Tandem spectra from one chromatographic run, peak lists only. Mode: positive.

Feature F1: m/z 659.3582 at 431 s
163.073	18
177.088	88
207.099	100
223.130	1
237.109	3
239.125	7
253.140	9
269.135	3
283.151	22
329.193	2

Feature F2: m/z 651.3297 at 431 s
177.088	100
193.049	3
207.099	73
253.141	4
261.107	28
273.107	13
283.151	4
293.133	18
305.133	12
307.148	4
310.148	4
337.159	55
369.186	12
381.186	4
383.201	4
413.212	37
546.251	3
651.329	32

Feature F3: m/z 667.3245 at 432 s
146.840	4
177.088	5
252.899	4
261.107	21
321.128	61
321.185	4
332.911	4
337.159	100
352.319	4
353.154	15
360.149	4
365.276	4
409.097	4
443.310	4
487.974	4
534.605	4
604.143	4
637.955	4

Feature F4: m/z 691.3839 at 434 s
163.073	19
177.088	64
207.099	100
223.130	3
237.110	2
239.065	2
239.125	10
253.140	12
269.135	2
283.151	30
345.188	2
435.408	2
451.478	2
503.057	2
533.116	2
567.776	2
594.030	2
658.694	2

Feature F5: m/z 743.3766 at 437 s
177.088	29
207.099	30
249.107	5
261.107	12
273.106	4
291.117	12
293.132	14
316.857	3
337.159	100
369.185	4
383.201	3
390.849	3
497.845	3
549.333	3
603.462	3
651.329	3
681.340	13
689.656	3

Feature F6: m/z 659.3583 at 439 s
163.073	17
177.088	73
207.099	100
223.130	5
237.109	4
239.125	7
253.140	11
269.135	4
283.151	27

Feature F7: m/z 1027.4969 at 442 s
71.062	35
73.078	22
85.041	27
103.065	50
131.060	13
141.067	24
149.083	17
169.062	97
171.127	87
199.122	100
243.089	30
243.102	33
257.130	17
261.112	29
267.148	19
285.124	18
299.187	17
303.135	36

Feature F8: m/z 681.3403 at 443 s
177.088	100
207.099	51
230.023	7
255.967	7
259.208	8
261.106	44
321.128	37
337.159	43
367.170	9
374.834	7
383.201	10
488.954	8
519.837	7
595.074	7
600.548	7
653.073	8
671.308	7
681.340	9

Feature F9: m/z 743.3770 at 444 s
177.088	7
207.099	7
261.107	6
283.151	2
293.133	4
305.132	7
307.148	6
337.159	94
339.175	1
367.170	98
369.186	7
381.186	1
399.196	100
413.211	2
443.222	1
651.330	2
681.340	11
740.739	1

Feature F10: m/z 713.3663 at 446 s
91.927	1
177.088	8
207.099	6
249.107	3
261.107	6
291.117	6
293.132	3
305.132	4
307.148	4
337.159	100
339.175	3
351.175	3
367.170	53
369.186	27
383.202	4
399.196	11
413.212	6
651.329	7

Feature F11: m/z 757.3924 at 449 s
177.088	35
207.099	24
283.151	2
294.117	2
305.133	2
337.159	100
369.186	1
369.383	1
381.186	16
383.202	7
413.212	5
426.195	1
435.266	2
501.603	1
612.204	1
619.961	1
675.158	1
757.394	12

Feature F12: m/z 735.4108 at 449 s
57.070	4
89.060	23
101.096	4
177.088	100
207.099	91
253.141	16
283.151	25
321.104	4
329.193	5
352.177	4
390.447	4
415.358	4
417.340	4
513.347	4
518.119	4
563.538	4
625.133	5
648.517	4

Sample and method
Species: Methanobacterium
MS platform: Q-Exactive
Treatment: 15N labelling
Method: Q-Exactive, MS2 high resolution
Genotype: wild type
Data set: Methanobacter - Natural Product screen
Keywords: Natural Products, Screening, Methane Bacteria, Metabolomics
